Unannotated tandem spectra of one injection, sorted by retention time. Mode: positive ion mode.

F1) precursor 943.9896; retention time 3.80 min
943.9890 : 100%; 684.1495 : 20%; 799.3110 : 18%; 335.1124 : 18%; 500.0325 : 17%; 545.6723 : 16%; 577.2762 : 15%; 789.5499 : 15%; 199.0627 : 15%; 569.0899 : 14%; 399.1370 : 13%; 789.9976 : 13%; 167.0693 : 13%; 251.0141 : 13%; 309.1014 : 12%; 398.0515 : 12%; 417.3067 : 12%; 487.0917 : 12%

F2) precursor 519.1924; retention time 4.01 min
519.1944 : 100%; 507.5055 : 19%; 277.9050 : 11%; 483.2053 : 11%; 517.2700 : 11%; 256.9841 : 10%; 314.1038 : 10%; 360.9396 : 10%; 261.1028 : 10%; 262.0787 : 10%; 442.4665 : 9%; 198.1085 : 9%; 414.0829 : 9%; 322.2455 : 9%; 427.2304 : 9%; 475.2057 : 9%; 498.9917 : 8%; 337.1149 : 8%

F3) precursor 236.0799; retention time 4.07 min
236.0822 : 100%; 155.0697 : 27%; 214.0861 : 22%; 159.0683 : 12%; 172.0588 : 12%; 181.0479 : 12%; 164.0281 : 11%; 170.0506 : 10%; 101.0579 : 10%; 183.0110 : 9%; 163.0171 : 9%; 173.0817 : 9%; 145.0175 : 8%; 168.9772 : 8%; 137.0110 : 8%; 167.0052 : 8%; 217.1080 : 8%; 226.0961 : 8%

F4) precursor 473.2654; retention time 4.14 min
473.2665 : 100%; 295.2269 : 51%; 471.3061 : 32%; 179.0478 : 29%; 277.2145 : 27%; 99.0808 : 26%; 163.1118 : 26%; 255.1165 : 17%; 427.1602 : 17%; 271.1998 : 16%; 296.2321 : 16%; 425.1827 : 16%; 135.0804 : 16%; 179.1447 : 16%; 463.8265 : 15%; 471.1609 : 15%; 139.0791 : 14%; 162.0063 : 14%

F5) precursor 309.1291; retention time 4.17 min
309.1316 : 100%; 259.9230 : 21%; 282.0668 : 20%; 102.0631 : 19%; 121.0675 : 17%; 248.0945 : 17%; 85.1006 : 15%; 292.9223 : 15%; 307.2169 : 15%; 280.0803 : 14%; 114.0997 : 13%; 247.1325 : 12%; 307.2414 : 12%; 264.9233 : 11%; 291.1187 : 11%; 307.1855 : 11%; 289.0666 : 10%; 301.0213 : 10%

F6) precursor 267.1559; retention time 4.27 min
267.1557 : 100%; 227.1332 : 19%; 248.0823 : 18%; 221.1406 : 15%; 263.0793 : 12%; 191.0997 : 11%; 249.9206 : 10%

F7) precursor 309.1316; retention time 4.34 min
309.1333 : 100%; 238.0975 : 25%; 291.2213 : 22%; 137.1369 : 21%; 291.1975 : 21%; 278.9190 : 19%; 281.0950 : 19%; 265.1120 : 18%; 175.0101 : 16%; 223.0581 : 16%; 307.1462 : 16%; 277.8657 : 11%; 296.9073 : 8%

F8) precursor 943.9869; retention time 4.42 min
943.9929 : 100%; 812.2681 : 21%; 346.9987 : 19%; 507.2908 : 18%; 612.9164 : 16%; 918.6277 : 16%; 239.1031 : 16%; 266.1762 : 16%; 440.1114 : 15%; 184.0765 : 14%; 706.0223 : 14%; 273.1450 : 13%; 621.7834 : 13%; 833.1454 : 13%; 884.2608 : 13%; 911.4109 : 13%; 843.1138 : 12%; 843.4839 : 12%

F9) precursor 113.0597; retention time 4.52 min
113.0612 : 100%; 112.0922 : 24%; 113.1087 : 14%; 113.0282 : 14%

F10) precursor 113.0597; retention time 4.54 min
113.0601 : 100%; 88.3292 : 11%

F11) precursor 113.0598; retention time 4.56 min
113.0597 : 100%; 82.7347 : 8%

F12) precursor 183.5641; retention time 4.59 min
172.0587 : 100%; 179.0288 : 76%; 145.0224 : 69%; 113.9683 : 59%; 163.0483 : 50%; 181.0625 : 47%; 172.1816 : 43%; 159.9449 : 42%; 143.0058 : 41%; 161.0088 : 41%; 163.0304 : 39%; 157.0816 : 38%; 160.9716 : 38%; 164.0281 : 36%; 100.9931 : 35%; 163.0382 : 35%; 124.9906 : 34%; 176.0575 : 34%

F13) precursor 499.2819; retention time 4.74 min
499.2861 : 100%; 303.2329 : 52%; 171.1104 : 22%; 193.0234 : 22%; 217.1578 : 22%; 250.1600 : 22%; 107.0540 : 21%; 321.1741 : 19%; 352.2118 : 19%; 144.0072 : 19%; 159.0770 : 19%; 391.4048 : 18%; 207.1339 : 17%; 311.1427 : 17%; 127.0674 : 16%; 162.0221 : 16%; 322.2099 : 16%; 465.2392 : 16%

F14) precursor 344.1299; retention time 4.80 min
344.1296 : 100%; 155.0689 : 48%; 241.2360 : 46%; 251.0751 : 39%; 207.1915 : 35%; 291.0717 : 35%; 258.0892 : 34%; 322.1156 : 33%; 163.0788 : 31%; 274.0809 : 31%; 163.0603 : 30%; 221.1083 : 30%; 140.0675 : 27%; 280.1109 : 27%; 240.2626 : 25%; 255.0376 : 25%; 275.0709 : 24%; 289.2061 : 24%

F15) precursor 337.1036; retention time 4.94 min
337.1066 : 100%; 183.0861 : 18%; 285.8388 : 15%; 95.0478 : 15%; 320.2109 : 13%; 221.0338 : 12%; 271.1408 : 12%; 315.1281 : 12%; 317.2705 : 12%; 319.1534 : 12%; 207.0908 : 12%; 246.8790 : 12%; 224.8906 : 11%; 328.7412 : 11%; 206.9303 : 8%; 318.2397 : 8%; 331.8829 : 8%; 277.1452 : 8%

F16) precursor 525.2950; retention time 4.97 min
525.3014 : 100%; 197.1333 : 35%; 508.0047 : 30%; 333.9364 : 27%; 386.0964 : 24%; 415.2270 : 24%; 330.8466 : 24%; 251.1659 : 23%; 189.0736 : 22%; 171.1040 : 21%; 509.3612 : 21%; 185.0886 : 20%; 115.9624 : 20%; 188.1546 : 20%; 353.8247 : 19%; 91.0554 : 18%; 123.1141 : 18%; 498.5157 : 18%

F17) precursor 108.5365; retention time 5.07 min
89.9635 : 100%; 97.0072 : 81%; 88.0243 : 75%

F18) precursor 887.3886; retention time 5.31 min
887.3874 : 100%; 457.8420 : 22%; 816.3999 : 20%; 471.7697 : 19%; 880.6524 : 19%; 734.9131 : 17%; 692.9448 : 17%; 285.1257 : 15%; 666.4617 : 15%; 511.0252 : 14%; 529.0128 : 14%; 621.0837 : 14%; 107.9667 : 13%; 698.9866 : 13%; 712.8546 : 13%; 719.1105 : 13%; 545.1565 : 13%; 883.4973 : 13%

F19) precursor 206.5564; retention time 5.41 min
105.0349 : 100%; 195.0539 : 21%; 105.0607 : 14%; 197.9993 : 11%; 188.9721 : 11%; 179.0053 : 11%; 197.0172 : 11%; 160.9588 : 10%; 106.0385 : 10%; 186.0406 : 10%; 175.0099 : 7%; 160.9900 : 6%; 197.0476 : 5%

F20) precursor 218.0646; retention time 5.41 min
105.0336 : 100%; 197.0110 : 37%; 215.0225 : 37%; 179.0032 : 30%; 160.9913 : 20%; 204.0542 : 19%; 113.0577 : 17%; 106.0364 : 16%; 177.0337 : 14%; 119.0057 : 14%; 216.0264 : 13%; 134.9672 : 12%; 161.9963 : 10%; 195.0484 : 8%; 199.0206 : 7%; 98.9646 : 5%; 208.1756 : 5%

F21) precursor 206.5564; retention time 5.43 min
105.0338 : 100%; 160.9968 : 36%; 204.0529 : 29%; 178.0422 : 28%; 193.9625 : 25%; 197.0115 : 25%; 178.9993 : 24%; 180.0033 : 21%; 189.0078 : 19%; 105.8991 : 9%

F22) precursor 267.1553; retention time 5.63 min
267.1556 : 100%; 222.9329 : 15%; 159.0142 : 15%; 95.0479 : 13%; 177.1265 : 13%; 248.9519 : 13%; 212.9054 : 12%; 214.9214 : 11%; 250.1725 : 10%

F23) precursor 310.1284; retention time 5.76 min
195.1402 : 100%; 274.0608 : 89%; 193.1288 : 83%; 308.2373 : 75%; 287.0793 : 67%; 172.0716 : 61%; 300.9041 : 61%; 290.2158 : 58%; 272.9541 : 53%

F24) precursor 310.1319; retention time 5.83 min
253.1773 : 100%; 111.0426 : 91%; 310.1318 : 86%; 165.0896 : 83%; 113.1087 : 80%; 193.1675 : 77%; 142.9387 : 71%; 109.1037 : 69%; 289.1281 : 69%; 242.1028 : 66%; 301.1568 : 63%; 292.2042 : 49%

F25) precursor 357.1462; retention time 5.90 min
355.1604 : 100%; 357.1446 : 87%; 273.1812 : 65%; 347.1657 : 65%; 211.1862 : 62%; 338.2698 : 57%; 163.0652 : 50%; 311.2227 : 43%; 321.2561 : 43%; 290.8947 : 42%; 291.1903 : 37%; 355.2831 : 35%; 322.2777 : 32%; 288.9890 : 28%; 227.0582 : 18%; 285.1324 : 10%

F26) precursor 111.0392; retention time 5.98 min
99.0135 : 100%; 88.0300 : 80%; 79.0170 : 66%; 109.0164 : 51%

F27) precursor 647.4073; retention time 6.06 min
647.4136 : 100%; 149.1375 : 43%; 162.0191 : 30%; 365.1438 : 22%; 217.1576 : 20%; 477.3309 : 18%; 145.0615 : 17%; 178.1722 : 17%; 207.1739 : 17%; 155.0512 : 17%; 165.1648 : 16%; 333.1975 : 16%; 267.2168 : 16%; 156.1119 : 15%; 318.2042 : 15%; 394.0526 : 15%; 424.2635 : 15%; 605.1951 : 15%

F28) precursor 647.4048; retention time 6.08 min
647.4101 : 100%; 365.1588 : 25%; 201.1613 : 23%; 639.3098 : 23%; 629.4036 : 22%; 167.1078 : 21%; 317.2136 : 21%; 162.1305 : 21%; 365.1345 : 21%; 582.0561 : 21%; 107.0868 : 20%; 149.1301 : 20%; 300.1754 : 20%; 373.1710 : 20%; 434.3394 : 20%; 489.2826 : 18%; 181.0519 : 18%; 319.1247 : 18%

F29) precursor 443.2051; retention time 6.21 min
443.2030 : 100%; 271.0915 : 37%; 240.9942 : 19%; 267.8714 : 19%; 355.1476 : 19%; 381.2741 : 19%; 419.1808 : 17%; 439.1839 : 17%; 303.0980 : 16%; 207.0190 : 15%; 427.1725 : 15%; 325.0325 : 15%; 227.1209 : 13%; 259.9294 : 12%; 287.1701 : 12%; 364.3183 : 12%; 386.8394 : 12%; 437.1925 : 12%

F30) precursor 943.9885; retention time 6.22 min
943.9955 : 100%; 806.4830 : 23%; 209.1161 : 21%; 510.8897 : 21%; 265.0726 : 18%; 787.3857 : 18%; 402.0266 : 17%; 549.8998 : 17%; 732.3071 : 17%; 279.1213 : 16%; 928.5223 : 16%; 234.0398 : 15%; 371.1658 : 15%; 782.9661 : 14%; 907.5246 : 14%; 641.9615 : 14%; 533.3175 : 13%; 451.4890 : 12%

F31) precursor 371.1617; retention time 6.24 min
371.1625 : 100%; 217.1399 : 27%; 172.9387 : 24%; 351.1358 : 23%; 273.8891 : 22%; 269.2715 : 21%; 227.1390 : 20%; 309.2798 : 20%; 369.1823 : 19%; 228.8981 : 18%; 315.8425 : 18%; 350.4085 : 18%; 235.0767 : 17%; 335.1924 : 17%; 292.8916 : 15%; 298.1810 : 15%; 114.0784 : 14%; 369.2976 : 14%

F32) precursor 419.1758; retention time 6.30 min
419.1788 : 100%; 299.8857 : 36%; 230.9365 : 35%; 224.9175 : 32%; 99.1192 : 30%; 277.2281 : 28%; 291.1357 : 28%; 403.1814 : 27%; 395.6909 : 25%; 165.1366 : 24%; 341.2772 : 24%; 400.2278 : 24%; 375.2361 : 23%; 230.1110 : 21%; 277.0060 : 21%; 271.2097 : 20%; 341.3937 : 20%; 381.1693 : 20%

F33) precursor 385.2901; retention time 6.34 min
385.2910 : 100%; 190.9526 : 31%; 124.0859 : 27%; 113.0534 : 24%; 383.2811 : 23%; 121.1070 : 22%; 383.2429 : 20%; 347.4104 : 20%; 350.8598 : 17%; 307.0356 : 16%; 295.1284 : 15%; 227.0580 : 14%; 264.0652 : 12%; 287.1906 : 11%; 150.0533 : 10%; 378.2202 : 8%; 356.2106 : 7%; 355.9401 : 6%

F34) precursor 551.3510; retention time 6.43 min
551.3543 : 100%; 537.0073 : 25%; 530.7322 : 18%; 510.3190 : 17%; 165.1650 : 16%; 473.3441 : 16%; 393.1721 : 16%; 466.2109 : 15%; 532.2748 : 15%; 283.1856 : 14%; 299.9345 : 14%; 394.8522 : 13%; 492.7036 : 13%; 548.3979 : 13%; 115.9624 : 12%; 298.3398 : 12%; 188.0618 : 11%; 474.3263 : 11%

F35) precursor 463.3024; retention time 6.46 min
463.2998 : 100%; 443.2088 : 23%; 438.3546 : 23%; 294.9817 : 21%; 356.3841 : 19%; 189.0380 : 19%; 371.4004 : 18%; 171.0675 : 17%; 377.2028 : 17%; 385.1539 : 17%; 420.2497 : 17%; 450.4916 : 17%; 305.1998 : 16%; 415.9861 : 16%; 133.0860 : 15%; 337.1611 : 15%; 443.0705 : 15%; 449.4693 : 15%

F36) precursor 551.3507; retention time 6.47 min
551.3559 : 100%; 543.3822 : 18%; 80.9493 : 15%; 284.1785 : 14%; 117.0695 : 13%; 527.9969 : 12%; 530.9755 : 12%; 537.0041 : 12%; 543.5168 : 12%; 416.2829 : 12%; 248.9176 : 12%; 483.1273 : 12%; 273.1651 : 11%; 549.2472 : 11%; 549.5132 : 11%; 329.9743 : 10%; 538.5003 : 10%; 172.9874 : 10%

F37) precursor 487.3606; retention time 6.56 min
487.3594 : 100%; 485.3354 : 31%; 443.5146 : 21%; 207.0622 : 20%; 485.1950 : 19%; 216.9171 : 18%; 359.9114 : 18%; 99.0855 : 17%; 301.1677 : 17%; 392.1812 : 15%; 226.9561 : 15%; 425.1585 : 15%; 131.1038 : 14%; 189.1364 : 14%; 428.1573 : 14%; 476.9484 : 14%; 321.1740 : 13%; 457.2242 : 13%

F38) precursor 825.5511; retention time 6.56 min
825.5573 : 100%; 485.1117 : 22%; 218.2008 : 17%; 344.9688 : 17%; 579.8248 : 17%; 550.7551 : 16%; 391.1762 : 15%; 175.0152 : 14%; 203.0300 : 14%; 420.1310 : 14%; 518.3397 : 14%; 669.3694 : 14%; 809.4271 : 14%; 295.0807 : 13%; 334.1654 : 13%; 721.1304 : 13%; 515.2701 : 12%; 319.9403 : 11%

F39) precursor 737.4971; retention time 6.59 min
737.5007 : 100%; 447.8156 : 12%; 735.4451 : 9%; 184.0766 : 8%; 688.8306 : 8%; 687.2947 : 7%; 137.1415 : 7%; 589.3734 : 7%; 681.8082 : 7%; 706.9543 : 6%; 212.9437 : 6%; 349.1389 : 6%; 641.0795 : 6%; 649.3908 : 6%; 227.1603 : 5%; 532.8997 : 5%; 653.7320 : 5%; 716.9760 : 5%

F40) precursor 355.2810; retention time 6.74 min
355.2798 : 100%; 97.1014 : 22%; 286.8534 : 18%; 353.2711 : 18%; 335.2075 : 17%; 326.1505 : 16%; 259.2655 : 15%; 337.1134 : 12%; 353.2254 : 12%; 335.3132 : 9%; 285.7953 : 9%; 333.7797 : 6%; 353.6709 : 6%

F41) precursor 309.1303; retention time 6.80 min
309.1298 : 100%; 179.1786 : 14%; 181.8730 : 13%; 291.2277 : 11%; 122.0117 : 9%; 285.2838 : 7%; 291.1835 : 7%; 293.2363 : 6%

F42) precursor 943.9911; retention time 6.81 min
943.9966 : 100%; 453.2430 : 15%; 658.8386 : 15%; 227.1272 : 15%; 656.0455 : 13%; 775.8170 : 13%; 903.5162 : 12%; 940.9804 : 12%; 860.9071 : 11%; 730.3904 : 10%; 815.7967 : 10%; 878.6263 : 10%; 927.3947 : 10%; 285.1492 : 10%; 352.2566 : 10%; 385.1888 : 10%; 642.6888 : 10%; 848.9005 : 10%

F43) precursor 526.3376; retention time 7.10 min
526.3381 : 100%; 133.0859 : 28%; 403.2357 : 14%; 523.6079 : 13%; 515.3502 : 12%; 89.0624 : 11%; 205.0497 : 10%; 329.3141 : 10%; 305.2935 : 9%; 523.8199 : 9%; 177.1142 : 9%; 458.8396 : 9%; 237.0812 : 9%; 392.1891 : 8%; 515.8400 : 8%; 199.0909 : 7%; 291.1903 : 7%; 301.1530 : 7%

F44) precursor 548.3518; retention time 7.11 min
548.3562 : 100%; 546.4042 : 19%; 501.3473 : 16%; 545.4050 : 16%; 95.0867 : 16%; 189.1090 : 13%; 144.0000 : 11%; 177.1120 : 11%; 321.9311 : 11%; 393.2231 : 11%; 423.4684 : 11%; 526.4919 : 11%; 535.4954 : 11%; 305.1578 : 10%; 464.2346 : 10%; 545.3377 : 10%; 221.1406 : 9%; 389.2290 : 9%

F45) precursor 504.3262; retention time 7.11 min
504.3266 : 100%; 334.1970 : 25%; 303.8616 : 24%; 135.1019 : 21%; 283.1786 : 20%; 428.3345 : 20%; 493.8133 : 20%; 83.0846 : 18%; 352.2566 : 17%; 465.2134 : 17%; 481.2595 : 17%; 125.1365 : 16%; 502.3452 : 16%; 131.0719 : 16%; 321.1847 : 16%; 327.2772 : 16%; 334.8283 : 16%; 385.2513 : 16%

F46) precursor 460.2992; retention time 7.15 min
460.2960 : 100%; 133.0824 : 38%; 89.0575 : 32%; 449.3023 : 28%; 85.1024 : 25%; 333.1865 : 25%; 351.1768 : 24%; 406.8524 : 24%; 285.2801 : 23%; 458.2975 : 23%; 189.1581 : 21%; 443.2913 : 20%; 450.2583 : 20%; 351.2104 : 19%; 417.2983 : 19%; 177.1608 : 18%; 457.7860 : 18%; 458.7922 : 18%

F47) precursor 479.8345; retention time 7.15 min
133.0845 : 100%; 471.3232 : 96%; 177.1140 : 65%; 89.0594 : 57%; 85.1024 : 48%; 399.2601 : 45%; 373.2173 : 43%; 166.0950 : 40%; 462.0013 : 39%; 382.2119 : 38%; 141.1609 : 36%; 205.0894 : 36%; 311.9543 : 35%; 97.0993 : 33%; 276.1613 : 33%; 471.8123 : 33%; 363.2624 : 32%; 177.0945 : 31%

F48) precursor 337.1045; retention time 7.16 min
337.1062 : 100%; 120.9601 : 24%; 291.1085 : 23%; 240.9293 : 17%; 335.2216 : 17%; 263.1371 : 15%

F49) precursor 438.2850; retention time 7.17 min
438.2865 : 100%; 177.1105 : 12%; 89.0603 : 10%; 111.0844 : 9%; 106.0466 : 9%; 329.1986 : 8%; 325.1583 : 8%; 240.8150 : 7%; 307.6780 : 7%; 385.2784 : 7%; 217.1106 : 7%; 369.3035 : 7%; 133.0836 : 7%; 286.2800 : 7%; 341.2428 : 7%; 99.1192 : 6%; 195.1234 : 6%; 107.0704 : 6%

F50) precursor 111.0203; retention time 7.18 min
99.5113 : 100%; 100.5119 : 38%; 108.5173 : 37%; 98.5114 : 27%; 90.5267 : 26%; 100.0134 : 22%

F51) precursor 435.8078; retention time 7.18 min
89.0598 : 100%; 177.1114 : 100%; 329.2072 : 80%; 427.8356 : 80%; 413.2676 : 67%; 433.3316 : 65%; 188.1106 : 64%; 90.0612 : 60%; 166.0823 : 60%; 329.2939 : 60%; 232.1239 : 56%; 254.1472 : 55%; 351.2889 : 53%; 149.0961 : 51%; 414.2651 : 51%; 377.2177 : 49%; 416.0708 : 49%; 427.2920 : 49%

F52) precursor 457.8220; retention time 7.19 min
89.0613 : 100%; 352.7498 : 92%; 83.0863 : 86%; 289.1581 : 86%; 144.0763 : 84%; 351.2553 : 84%; 222.0149 : 81%; 449.3191 : 78%; 97.0993 : 70%; 199.0907 : 70%; 375.1937 : 70%; 177.1078 : 68%; 178.1137 : 68%; 317.1606 : 68%; 393.1991 : 68%; 335.1889 : 65%; 353.2101 : 65%; 409.1615 : 65%

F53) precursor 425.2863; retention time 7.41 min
425.2873 : 100%; 273.2272 : 7%; 423.2182 : 6%; 325.2769 : 5%; 80.9474 : 5%; 95.0847 : 4%; 368.2671 : 4%; 423.7755 : 4%; 348.8558 : 4%; 378.8595 : 3%; 423.1404 : 3%; 385.1885 : 3%; 423.3329 : 2%

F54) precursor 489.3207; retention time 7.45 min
489.3198 : 100%; 487.3374 : 16%; 337.2445 : 13%; 478.8611 : 12%; 177.1124 : 12%; 478.3274 : 12%; 486.3070 : 12%; 221.1314 : 11%; 373.2000 : 10%; 377.2136 : 10%; 188.0995 : 10%; 222.1424 : 10%; 89.0736 : 9%; 391.3411 : 9%; 451.9585 : 9%; 486.4497 : 9%; 239.1243 : 9%; 117.0713 : 8%

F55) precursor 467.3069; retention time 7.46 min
467.3087 : 100%; 351.1971 : 29%; 89.0648 : 27%; 223.1527 : 27%; 465.3072 : 21%; 333.2009 : 20%; 337.7457 : 19%; 188.1023 : 19%; 97.1012 : 18%; 352.7085 : 17%; 210.1126 : 16%; 265.7991 : 16%; 465.3373 : 16%; 284.1375 : 16%; 212.2469 : 15%; 453.2126 : 15%; 211.2438 : 13%; 421.2373 : 13%

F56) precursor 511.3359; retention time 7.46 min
511.3356 : 100%; 441.7458 : 35%; 501.7033 : 35%; 333.1791 : 30%; 80.9509 : 29%; 378.2044 : 29%; 133.0880 : 28%; 396.1344 : 28%; 149.1301 : 27%; 377.2136 : 25%; 474.8667 : 21%; 500.8294 : 21%; 155.1801 : 20%; 184.8932 : 20%; 305.2548 : 20%; 460.7648 : 18%; 483.2705 : 18%; 493.4364 : 18%

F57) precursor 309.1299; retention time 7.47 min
309.1297 : 100%; 123.0829 : 35%; 133.0513 : 30%; 251.2295 : 25%; 263.2404 : 21%; 274.8192 : 20%; 232.8712 : 17%; 307.1156 : 17%; 111.0717 : 15%

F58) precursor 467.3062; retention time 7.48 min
467.3087 : 100%; 89.0587 : 12%; 351.7060 : 11%; 456.3217 : 11%; 421.2292 : 10%; 141.1677 : 10%; 177.1120 : 10%; 274.9811 : 10%; 464.3052 : 9%; 427.2219 : 9%; 284.8127 : 9%; 333.1973 : 9%; 426.9502 : 9%; 464.8135 : 9%; 456.8130 : 9%; 465.2989 : 9%; 211.2438 : 8%; 331.1793 : 8%

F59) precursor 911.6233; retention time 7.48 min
911.6259 : 100%; 857.9169 : 9%; 99.0458 : 8%; 263.0434 : 7%; 281.1411 : 7%; 650.9791 : 7%; 113.1296 : 7%; 383.2092 : 7%; 580.8412 : 7%; 908.9406 : 7%; 485.2383 : 6%; 507.2454 : 6%; 630.0634 : 6%; 882.0405 : 6%; 520.6403 : 6%; 829.9573 : 5%; 268.8142 : 5%; 483.3669 : 5%

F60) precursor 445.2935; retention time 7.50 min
445.2926 : 100%; 88.0467 : 24%; 161.0220 : 23%; 315.7331 : 23%; 442.7824 : 23%; 394.2110 : 22%; 434.8008 : 21%; 134.0918 : 18%; 255.2663 : 18%; 329.1930 : 18%; 199.0909 : 17%; 239.1493 : 17%; 377.2180 : 17%; 443.3426 : 17%; 346.1831 : 16%; 443.2085 : 16%; 283.1753 : 15%; 403.7577 : 15%

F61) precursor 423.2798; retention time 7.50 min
423.2842 : 100%; 89.0568 : 30%; 133.0836 : 22%; 308.1954 : 21%; 197.0756 : 19%; 85.1025 : 18%; 360.2439 : 16%; 177.1186 : 15%; 309.1996 : 14%; 419.3109 : 14%; 331.1615 : 13%; 339.2704 : 12%; 195.1179 : 11%; 244.8900 : 11%; 313.1764 : 11%; 406.3559 : 11%; 274.1696 : 10%; 365.1440 : 10%

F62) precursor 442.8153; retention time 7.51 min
254.1444 : 100%; 375.1978 : 54%; 333.1868 : 46%; 349.1834 : 40%; 239.1770 : 39%; 329.2110 : 37%; 425.3680 : 37%; 113.1340 : 36%; 261.1286 : 35%; 185.0695 : 34%; 177.1159 : 33%; 325.2735 : 33%; 179.1226 : 31%; 431.4519 : 31%; 165.0907 : 30%; 329.1821 : 30%; 441.2295 : 28%; 383.3422 : 27%

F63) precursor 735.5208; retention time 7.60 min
735.5217 : 100%; 419.8366 : 10%; 322.9499 : 10%; 184.0763 : 9%; 671.9267 : 9%; 270.2004 : 9%; 375.2012 : 8%; 733.4605 : 8%; 177.1104 : 8%; 733.5846 : 8%; 466.8207 : 7%; 732.5601 : 7%; 569.3984 : 6%; 603.4128 : 6%; 371.2155 : 6%; 720.4292 : 6%; 463.1105 : 6%; 604.7245 : 6%

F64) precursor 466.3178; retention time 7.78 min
466.3174 : 100%; 344.8094 : 13%; 117.0908 : 12%; 273.1547 : 11%; 115.1124 : 11%; 173.1535 : 10%; 447.3027 : 10%; 177.1158 : 9%; 213.1644 : 9%; 387.2744 : 8%; 380.6951 : 7%; 292.1526 : 7%; 407.3467 : 7%; 231.1786 : 7%; 313.1021 : 7%; 384.3138 : 7%; 401.2762 : 6%; 449.3750 : 6%

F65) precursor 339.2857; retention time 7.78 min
339.2882 : 100%; 337.1068 : 19%; 321.3165 : 8%; 321.2665 : 8%

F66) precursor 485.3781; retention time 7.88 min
485.3778 : 100%; 111.0447 : 26%; 185.8887 : 20%; 315.8218 : 19%; 406.3655 : 19%; 321.3349 : 17%; 405.3603 : 17%; 465.1193 : 17%; 149.0088 : 15%; 193.9959 : 15%; 276.0096 : 13%; 483.3810 : 13%; 213.0775 : 13%; 419.3520 : 11%; 466.7312 : 11%; 408.9245 : 4%

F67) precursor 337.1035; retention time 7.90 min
337.1040 : 100%; 255.0628 : 19%; 162.9000 : 18%; 321.0598 : 14%; 331.8759 : 10%

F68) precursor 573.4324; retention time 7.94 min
573.4376 : 100%; 571.4352 : 27%; 570.7214 : 24%; 553.4180 : 21%; 153.1233 : 19%; 449.3173 : 18%; 397.3848 : 17%; 540.5308 : 16%; 225.1389 : 15%; 480.9977 : 15%; 423.9648 : 13%; 497.7734 : 12%; 322.9147 : 12%; 493.3977 : 12%; 535.9429 : 12%; 339.0176 : 10%; 570.5311 : 10%; 433.9336 : 10%

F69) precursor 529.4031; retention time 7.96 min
529.4106 : 100%; 148.9337 : 19%; 180.8676 : 15%; 309.2282 : 15%; 513.7308 : 14%; 324.8325 : 12%; 449.3749 : 12%; 509.4157 : 12%; 239.1436 : 12%; 525.7118 : 12%; 526.9500 : 12%; 527.4118 : 11%; 322.3213 : 11%; 462.6749 : 10%; 527.3569 : 10%; 449.2841 : 9%; 482.8170 : 9%; 450.3823 : 9%

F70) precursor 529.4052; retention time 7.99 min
529.4081 : 100%; 279.9039 : 9%; 425.7295 : 9%; 259.0410 : 9%; 526.3776 : 9%; 113.1361 : 8%; 485.7084 : 8%; 424.8177 : 7%; 258.8264 : 7%; 245.9164 : 6%; 446.7204 : 6%; 156.8619 : 6%

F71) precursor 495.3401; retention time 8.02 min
495.3416 : 100%; 493.4063 : 16%; 173.1530 : 15%; 435.2744 : 13%; 444.3203 : 12%; 373.2485 : 11%; 404.7468 : 10%; 487.3250 : 10%; 193.1396 : 10%; 347.2659 : 10%; 369.2579 : 10%; 446.7668 : 10%; 192.1611 : 10%; 191.1548 : 9%; 454.2441 : 9%; 476.3963 : 9%; 115.1131 : 9%; 249.0776 : 8%

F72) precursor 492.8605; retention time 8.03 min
445.2905 : 100%; 173.1540 : 96%; 194.0762 : 68%; 338.2076 : 64%; 81.0317 : 60%; 487.3250 : 60%; 371.1738 : 57%; 115.1104 : 53%; 453.3193 : 51%; 101.0938 : 49%; 196.9387 : 49%; 467.8503 : 49%; 387.2513 : 47%; 377.9378 : 45%; 395.7507 : 45%; 488.8869 : 45%; 483.3413 : 38%; 418.7525 : 30%

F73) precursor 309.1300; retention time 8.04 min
309.1296 : 100%; 162.9404 : 23%; 218.8688 : 20%; 307.2064 : 19%; 175.0334 : 13%; 292.8847 : 12%

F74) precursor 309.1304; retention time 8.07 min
309.1313 : 100%; 293.2122 : 12%; 234.1738 : 12%; 123.1228 : 12%; 258.8646 : 8%; 252.8379 : 8%; 269.8111 : 8%

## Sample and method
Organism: Homo sapiens
Acquired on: maXis
Clinical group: healthy
Material: skin swab, armpit
Method: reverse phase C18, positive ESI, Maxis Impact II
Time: Week 6
Study: Lululemon clothes study
Keywords: clothes, beauty
Repository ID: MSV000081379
